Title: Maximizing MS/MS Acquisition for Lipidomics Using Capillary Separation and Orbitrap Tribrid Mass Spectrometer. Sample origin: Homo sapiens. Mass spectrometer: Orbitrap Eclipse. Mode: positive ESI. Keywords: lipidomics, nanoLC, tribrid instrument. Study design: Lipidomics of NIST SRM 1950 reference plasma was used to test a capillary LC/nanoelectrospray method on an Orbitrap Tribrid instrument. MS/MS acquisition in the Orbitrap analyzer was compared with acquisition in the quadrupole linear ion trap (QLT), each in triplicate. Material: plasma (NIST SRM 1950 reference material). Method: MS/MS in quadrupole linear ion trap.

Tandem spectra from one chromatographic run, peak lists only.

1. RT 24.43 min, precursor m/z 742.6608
mz: [86.086,184.039,185.005,186.018,186.986,570.590]
rel: [6,100,21,24,5,3]

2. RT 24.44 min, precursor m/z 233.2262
mz: [54.969,57.016,59.026,66.946,68.994,70.991,79.050,81.061,83.060,85.118,95.042,97.093,104.984,109.108,123.142,135.114,137.160,149.069,163.008,177.030,191.017,215.109]
rel: [26,38,7,22,59,14,26,86,26,6,100,16,6,60,21,73,10,95,34,35,5,6]

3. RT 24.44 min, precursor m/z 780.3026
mz: [87.031,96.012,97.913,104.983,106.896,119.914,127.980,182.964,185.907,313.287,478.363,496.399,526.320,544.340,599.548]
rel: [100,15,24,14,18,5,24,56,7,15,28,52,24,5,10]

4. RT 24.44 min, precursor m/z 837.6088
mz: [86.082,125.018,184.073,185.008,186.016,577.589]
rel: [9,3,100,30,17,20]

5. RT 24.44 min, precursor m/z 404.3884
mz: [57.005,71.051,81.062,82.006,109.118,123.167,135.086,136.115,147.013,148.038,149.050,150.072,161.099,162.179,176.110,190.111,244.225,245.156,259.108,289.209,370.397,371.408]
rel: [4,4,14,7,6,3,5,5,4,7,4,3,5,8,5,5,5,3,4,3,3,100]

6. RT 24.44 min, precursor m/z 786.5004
mz: [86.100,184.060,185.008,186.069,187.085,645.468]
rel: [8,100,47,47,11,4]

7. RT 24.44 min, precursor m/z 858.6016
mz: [81.073,85.994,109.098,184.064,184.972,265.101,283.019,577.579,599.580]
rel: [4,5,5,73,4,4,100,20,4]

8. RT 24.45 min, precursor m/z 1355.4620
mz: [460.850,461.696,478.375,489.804,503.785,520.120,520.730,531.927,545.766,555.723,562.859,573.864,578.061,587.555,588.069,589.961,591.017,632.960,646.849,665.759,759.092,791.925]
rel: [78,100,27,55,56,25,39,45,87,28,67,65,30,26,74,37,42,48,27,27,35,26]

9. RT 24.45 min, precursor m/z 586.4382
mz: [418.372,474.322,530.370]
rel: [14,100,61]

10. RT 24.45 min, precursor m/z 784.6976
mz: [88.020,184.102,184.903,186.107]
rel: [7,21,100,10]

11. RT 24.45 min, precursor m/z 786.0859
mz: [80.954,86.068,104.028,121.110,184.093,185.077,186.000,187.054,188.237,210.929,265.302,266.134,309.363,314.271,357.999,419.095,510.919,526.408,646.535,646.925,744.518,769.409]
rel: [7,6,10,10,100,42,45,10,12,6,7,10,7,14,7,8,11,11,34,7,8,12]

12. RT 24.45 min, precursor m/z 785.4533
mz: [125.101,184.177,185.039,186.025,187.047]
rel: [3,100,47,33,4]

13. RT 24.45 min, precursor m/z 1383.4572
mz: [313.268,465.007,490.736,491.975,492.893,505.800,521.934,523.990,534.615,546.809,562.861,591.814,600.331,602.804,608.936,617.845,618.309,619.070,650.844,679.955,709.573,787.306]
rel: [60,40,54,43,43,43,44,67,55,100,51,58,42,41,50,49,66,97,52,63,40,48]

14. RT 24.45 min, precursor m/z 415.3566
mz: [91.104,119.083,120.113,135.122,151.088,152.004,177.088,191.197,345.966]
rel: [4,100,50,3,14,6,4,5,5]

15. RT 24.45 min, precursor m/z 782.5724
mz: [86.875,100.019,104.903,125.997,182.963,183.841,186.016,496.415,497.392]
rel: [14,6,3,5,7,100,3,4,5]

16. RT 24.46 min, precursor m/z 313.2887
mz: [56.982,81.039,91.100,95.063,109.113,121.106,135.130,145.149,147.110,149.040,159.053,187.177,201.167,203.140]
rel: [4,4,100,5,5,3,4,3,4,50,4,3,4,3]

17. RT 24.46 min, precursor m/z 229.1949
mz: [54.910,66.979,69.084,81.000,91.077,93.057,95.090,100.085,105.053,107.016,108.090,109.104,119.120,131.082,133.140,135.157,145.072,147.099,149.061,159.054,173.103,187.106]
rel: [25,20,31,51,18,39,78,100,42,39,21,33,54,23,73,55,46,78,19,54,88,37]

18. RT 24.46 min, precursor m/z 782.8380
mz: [91.891,95.991,99.133,101.002,104.901,105.924,106.951,120.053,124.162,126.843,127.985,183.026,185.981,313.335,419.302,478.427,496.389,526.330,544.402,599.559]
rel: [3,11,11,4,14,11,18,3,4,32,26,100,8,16,4,31,58,28,6,13]

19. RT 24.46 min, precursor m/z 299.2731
mz: [56.994,81.090,83.096,95.063,107.126,119.016,121.093,131.048,133.124,135.159,145.168,147.071,149.015,159.075,173.132,175.059,187.117,189.184,203.184,215.125,229.124,243.190]
rel: [42,71,37,100,43,42,41,40,42,73,59,64,50,62,60,41,49,64,55,48,50,65]

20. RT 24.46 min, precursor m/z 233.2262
mz: [54.935,56.964,69.063,81.058,93.091,94.084,95.033,96.008,98.977,101.007,107.141,108.121,111.067,121.051,121.965,136.105,146.946,149.051,150.148,154.971,173.050,217.099]
rel: [10,10,13,13,12,10,15,12,9,11,18,15,31,17,23,12,9,9,12,61,60,100]

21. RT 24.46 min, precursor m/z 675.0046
mz: [85.983,184.015,354.422,354.806,381.771,382.808,397.934,398.678,423.652,425.055,439.826,440.745,466.862,481.690,482.054,508.980,523.854,524.381,550.483,550.928,551.360,583.140]
rel: [10,49,11,28,12,83,16,18,7,47,18,11,74,16,20,83,67,11,9,100,10,17]

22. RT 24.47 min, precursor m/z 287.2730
mz: [56.924,69.036,81.031,83.026,92.972,95.054,96.123,105.060,107.041,109.135,110.082,121.132,122.164,134.063,135.085,136.059,147.025,148.036,161.143,162.076,175.116,176.117]
rel: [38,41,62,40,41,84,53,38,50,44,35,41,37,52,100,67,62,62,43,53,48,93]

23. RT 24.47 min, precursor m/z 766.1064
mz: [86.071,104.119,184.124,185.027,480.802,537.526,556.437,557.478,626.543]
rel: [8,4,100,11,3,6,11,5,5]

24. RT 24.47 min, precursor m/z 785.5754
mz: [184.164,185.018,185.971,187.012]
rel: [100,43,29,4]

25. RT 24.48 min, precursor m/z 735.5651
mz: [86.047,184.117,185.057,186.034,735.558]
rel: [4,100,32,23,4]

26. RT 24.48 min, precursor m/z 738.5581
mz: [185.017,185.967]
rel: [100,42]

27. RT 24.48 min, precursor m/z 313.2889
mz: [55.006,56.945,81.076,91.071,92.083,107.107,109.095,111.029,135.072,147.129,148.984,150.036,225.126,226.038]
rel: [52,9,34,100,58,3,6,3,3,3,41,34,64,5]

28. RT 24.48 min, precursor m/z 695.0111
mz: [356.429,356.775,384.662,386.106,400.736,426.822,440.805,441.488,441.927,443.118,468.930,483.833,497.886,510.927,525.831,526.287,552.989,557.759,585.034,592.784,634.539,634.992]
rel: [9,16,46,6,7,43,12,6,13,7,52,18,9,68,32,8,100,9,50,7,11,19]

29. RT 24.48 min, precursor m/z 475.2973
mz: [149.070,251.096,307.152,363.145,419.281]
rel: [4,9,32,100,27]

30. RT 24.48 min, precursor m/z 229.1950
mz: [57.024,69.082,70.026,81.082,83.043,94.013,95.027,100.052,101.125,105.063,108.047,109.019,133.090,134.096,135.169,148.119,156.122,160.020,174.116,184.065,188.052,202.217]
rel: [27,32,24,42,34,25,48,100,65,40,40,42,34,34,31,51,27,42,58,44,43,26]

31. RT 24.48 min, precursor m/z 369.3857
mz: [69.888,70.944,71.951,83.074,84.021,108.017,111.142,119.956,121.892,123.838,133.845,135.841,259.316,287.331,313.362]
rel: [13,9,12,25,17,22,17,19,33,41,33,100,40,31,9]

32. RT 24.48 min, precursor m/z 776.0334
mz: [86.057,184.064,355.048,356.801,384.767,385.135,400.463,426.762,441.685,468.914,483.891,510.938,511.333,514.834,527.019,542.891,564.797,578.911,592.088,606.026,610.658,716.010]
rel: [15,72,18,24,62,14,20,71,38,98,43,100,14,84,17,57,17,60,17,48,22,36]

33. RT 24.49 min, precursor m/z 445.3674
mz: [56.994,68.978,71.098,72.094,73.043,91.027,97.040,111.102,121.110,139.079,140.136,148.998,163.034,167.039,185.150,186.137,203.120,204.118,324.982,341.091,359.030]
rel: [10,3,15,4,9,6,3,3,6,18,8,8,4,7,25,13,100,57,3,7,34]

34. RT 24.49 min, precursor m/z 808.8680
mz: [90.988,98.108,104.873,105.944,115.129,119.908,127.851,143.012,143.871,185.875,203.149,258.066,339.345,445.308,478.394,496.413,504.396,522.404,526.401,544.406,552.398,625.603]
rel: [4,35,28,12,4,15,86,11,8,18,4,4,30,7,12,25,52,100,47,11,11,25]

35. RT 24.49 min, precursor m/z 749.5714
mz: [66.939,81.086,91.064,93.041,95.077,117.075,119.089,123.086,129.052,133.073,147.106,148.950,175.135,184.085,203.126,290.166,291.133,361.296,362.226,388.255,389.324,608.496]
rel: [16,29,25,18,24,14,25,15,24,21,16,11,12,77,24,11,11,94,100,68,48,23]

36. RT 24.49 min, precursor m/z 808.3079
mz: [183.078,183.840,504.400,522.406,526.359]
rel: [12,100,4,8,4]

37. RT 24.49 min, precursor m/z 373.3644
mz: [56.933,69.019,70.990,73.037,83.045,90.917,109.045,111.049,129.020,148.059,149.062,163.145,165.144,284.907,285.343,285.964,287.076,316.994,355.172,356.953,357.314,359.731]
rel: [25,21,23,59,20,59,20,46,27,21,26,22,26,29,23,18,100,28,30,34,19,59]

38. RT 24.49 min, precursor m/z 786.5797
mz: [86.056,184.095,185.104,186.107,187.110]
rel: [7,100,38,39,9]

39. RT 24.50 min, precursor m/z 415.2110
mz: [119.114,120.102,150.973]
rel: [100,51,6]

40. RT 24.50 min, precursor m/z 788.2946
mz: [69.061,81.098,86.107,95.087,109.113,184.045,185.113,266.248,267.290,292.215,310.327]
rel: [4,7,5,8,7,51,6,4,100,4,31]

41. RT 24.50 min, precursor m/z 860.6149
mz: [86.092,184.049,185.040,305.970,306.868]
rel: [7,100,17,11,5]

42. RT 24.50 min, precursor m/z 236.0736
mz: [56.018,57.015,57.987,58.926,76.996,80.963,83.052,95.044,104.085,104.973,107.070,121.014,123.070,133.161,135.079,140.981,146.932,171.130,179.128,180.094,218.066,219.059]
rel: [15,38,13,4,13,4,4,51,30,8,5,5,6,5,9,69,3,6,5,30,7,100]

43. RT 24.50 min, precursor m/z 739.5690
mz: [86.085,184.074,185.031,186.103,187.072]
rel: [5,100,44,32,5]

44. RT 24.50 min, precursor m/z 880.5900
mz: [81.114,184.106,266.024,266.895,268.254,282.175,283.687,284.019,290.872,305.964,440.809,495.303,502.110,526.431,551.347,557.294,603.186,603.591,626.236,628.455,777.408,869.479]
rel: [22,100,9,7,11,10,13,22,10,59,7,10,10,17,11,9,9,71,10,12,7,8]

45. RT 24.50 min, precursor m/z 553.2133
mz: [148.992,221.163,222.121,223.079,226.024,239.079,240.114,241.085,297.177,302.089,355.989,356.658,357.091,370.194,372.147,383.787,384.796,426.792,468.712,469.084,497.368,510.889]
rel: [7,11,16,11,10,18,20,21,7,10,8,20,15,7,11,7,100,53,17,17,9,15]

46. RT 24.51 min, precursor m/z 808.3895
mz: [90.988,97.022,98.133,98.906,104.998,114.022,115.086,139.055,144.043,145.112,185.931,339.331,445.294,478.350,496.408,504.444,522.430,526.405,544.406,552.404,625.603]
rel: [6,17,60,54,7,3,3,4,5,3,13,26,5,6,11,50,100,48,13,6,26]

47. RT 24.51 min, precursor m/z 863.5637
mz: [81.007,86.050,87.071,146.985,184.105,185.206,186.144,252.319,264.141,265.018,265.327,282.258,299.114,305.986,307.968,327.143,463.408,503.377,521.491,537.860,579.440,603.622]
rel: [6,9,7,7,94,26,7,10,33,15,19,10,7,7,6,16,9,8,19,6,6,100]

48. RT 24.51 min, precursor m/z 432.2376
mz: [56.917,71.002,83.055,85.087,87.037,97.013,98.989,111.036,119.154,120.076,129.083,135.078,136.070,141.084,147.086,148.990,151.016,166.995,191.156,377.427,415.356,416.188]
rel: [20,16,10,18,13,10,15,10,100,56,5,45,25,5,5,14,12,27,5,5,9,6]

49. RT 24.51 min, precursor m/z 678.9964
mz: [385.810,386.705,387.114,399.058,401.729,403.072,428.798,443.845,455.163,470.669,471.026,485.805,511.300,511.754,512.914,527.901,554.708,555.048,567.387,586.897,623.337,623.696]
rel: [9,24,10,16,10,7,29,8,58,25,14,11,100,6,35,27,6,32,80,6,21,11]

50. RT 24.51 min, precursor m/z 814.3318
mz: [86.087,147.119,183.805,184.127,185.059,186.100,187.122,187.878,189.092,291.051,473.268,520.166,572.215,609.385,625.661,631.465,672.501,673.355,679.598,755.456,755.858,796.421]
rel: [14,4,8,100,23,28,14,4,4,4,6,4,4,8,4,11,3,8,5,17,5,4]

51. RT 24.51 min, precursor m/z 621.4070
mz: [184.075,397.221,398.084,453.358,454.259,509.221,509.762,510.337,565.468,566.383]
rel: [35,10,12,38,88,25,8,100,6,53]

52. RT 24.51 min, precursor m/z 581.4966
mz: [68.920,83.041,95.115,97.004,123.156,133.021,137.065,183.980,197.117,283.180,284.286,337.176,338.284,339.284,393.032,411.064,469.271,490.480,525.279,546.135,546.459,563.453]
rel: [8,12,8,11,25,9,8,9,16,18,12,9,15,12,10,24,40,8,100,11,54,10]

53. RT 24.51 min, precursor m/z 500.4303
mz: [58.968,74.049,102.052,135.095,185.020,203.189,243.202,314.356,355.970,388.187,429.455,443.192,444.063,444.423,445.097,500.428]
rel: [4,100,4,4,3,15,4,3,3,16,5,7,22,27,3,34]

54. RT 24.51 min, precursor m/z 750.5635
mz: [86.062,146.940,184.040,568.560,569.602,692.500,693.594]
rel: [10,7,35,14,100,5,62]

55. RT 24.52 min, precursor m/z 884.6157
mz: [85.998,124.988,184.081,478.330,526.387]
rel: [11,3,100,3,5]

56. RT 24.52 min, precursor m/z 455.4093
mz: [56.895,71.088,81.029,121.013,123.088,149.097,164.993,167.082,184.107,202.016,213.182,231.143,315.311,343.064,399.125,437.276]
rel: [10,9,4,4,5,6,3,7,4,4,4,38,4,100,88,6]

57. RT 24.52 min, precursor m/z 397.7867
mz: [169.803,184.033,239.046,247.155,264.120,271.866,284.201,293.334,332.025,338.768,341.822,342.203,353.686,354.240,356.059,363.195,369.684,373.767]
rel: [3,12,3,3,6,3,3,3,4,3,3,10,8,8,28,6,100,6]

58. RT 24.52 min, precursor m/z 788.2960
mz: [68.939,81.004,86.073,95.092,96.057,100.080,146.947,184.088,185.184,267.218,268.283,310.228,311.232,478.345,557.436,730.624,771.214]
rel: [3,4,6,8,3,6,3,42,6,68,100,9,21,3,5,6,3]

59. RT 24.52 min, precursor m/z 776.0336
mz: [184.058,202.179,226.963,240.095,315.235,316.281,355.939,398.256,398.918,425.875,426.211,454.782,467.913,469.088,482.827,510.015,513.783,541.800,577.951,591.056,605.059,714.907]
rel: [48,18,22,31,36,19,22,18,21,44,25,27,46,18,19,100,29,51,50,21,42,23]

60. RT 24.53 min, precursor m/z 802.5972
mz: [86.086,146.920,184.049,185.061,313.331,489.295,599.598,621.583,745.584]
rel: [14,20,23,3,6,3,11,100,32]

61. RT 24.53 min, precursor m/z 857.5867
mz: [86.096,121.080,124.992,146.958,184.047,185.200,652.349,652.742,673.771,674.555,750.704,798.527]
rel: [24,4,4,26,69,4,5,6,4,100,4,32]

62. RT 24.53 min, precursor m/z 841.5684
mz: [86.086,104.113,125.113,146.895,184.001,185.115,217.208,217.995,245.160,262.278,341.194,374.403,498.188,498.538,556.347,557.369,658.550,751.516,782.793,795.730,796.395,841.558]
rel: [9,11,6,4,100,10,5,4,4,4,5,6,6,9,18,80,8,4,5,4,4,15]

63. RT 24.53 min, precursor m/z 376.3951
mz: [71.032,81.054,95.104,107.119,109.110,121.040,123.084,135.102,136.133,147.078,148.048,149.188,161.116,162.009,175.064,176.076,229.189,241.255,244.176,267.268,321.121,335.228]
rel: [22,48,58,24,45,24,27,69,37,73,68,33,65,68,32,38,23,28,27,27,28,100]
